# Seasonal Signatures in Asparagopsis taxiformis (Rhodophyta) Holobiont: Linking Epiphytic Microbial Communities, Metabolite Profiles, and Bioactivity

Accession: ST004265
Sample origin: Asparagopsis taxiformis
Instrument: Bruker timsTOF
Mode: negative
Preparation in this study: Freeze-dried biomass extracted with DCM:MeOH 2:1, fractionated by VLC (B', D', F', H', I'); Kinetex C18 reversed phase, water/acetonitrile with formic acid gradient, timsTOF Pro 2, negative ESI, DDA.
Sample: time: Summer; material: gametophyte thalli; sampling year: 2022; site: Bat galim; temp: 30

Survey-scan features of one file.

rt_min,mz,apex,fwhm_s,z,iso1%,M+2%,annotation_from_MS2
7.98,276.7997,4.6e3,211,-,-,-,
8.02,227.2021,2.8e5,7,1,15,-,
8.02,255.2333,7.5e4,13,1,17,-,
8.07,365.1645,1.4e4,19,1,29,13,
8.07,242.7905,9.0e3,122,-,-,-,
8.07,158.9937,8.4e3,16,-,-,-,
8.07,240.7926,8.0e3,117,-,-,-,
8.07,443.2423,6.9e3,9,-,-,-,
8.07,100.9881,5.4e3,61,-,-,-,
8.07,489.2714,4.6e3,10,-,-,-,
8.07,627.2971,4.5e3,6,-,-,-,
8.10,353.2337,1.8e4,7,1,22,-,C20H33O5-
8.10,533.4066,8.9e3,10,1,43,-,
8.10,215.1654,7.0e3,6,-,-,-,
8.10,117.9287,5.7e3,17,-,-,-,
8.13,250.1452,9.9e4,6,1,17,-,
8.13,346.1451,9.1e3,6,-,-,-,
8.13,351.2182,5.8e3,8,-,-,-,
8.13,207.1392,4.8e3,6,-,-,-,
8.15,461.3637,1.3e4,9,1,29,-,
8.19,269.2852,3.9e4,6,1,22,-,
8.19,341.2700,1.1e4,6,-,-,-,
8.19,313.2751,9.0e3,6,-,-,-,
8.19,287.2960,7.8e3,5,-,-,-,
8.19,498.7564,6.1e3,7,-,-,-,
8.21,267.2698,5.9e3,5,-,-,-,
8.25,448.8909,1.1e4,6,-,-,-,
8.29,205.1599,2.0e5,7,1,17,-,C14H21O-
8.29,301.1606,9.6e3,7,-,-,-,
8.32,505.3537,4.8e4,7,1,35,8,
8.32,477.3587,9.3e3,8,1,37,-,
8.34,431.3536,9.1e3,5,1,38,-,
8.36,253.2177,1.8e5,6,1,18,-,
8.42,473.3276,7.2e3,6,-,-,-,
8.44,281.2492,1.2e4,15,1,21,-,
8.44,452.7688,4.7e3,7,-,-,-,
8.44,450.7706,4.5e3,7,-,-,-,
8.46,509.3048,9.2e3,7,1,35,37,
8.46,402.9029,5.3e3,6,-,-,-,
8.46,400.9051,5.1e3,6,-,-,-,
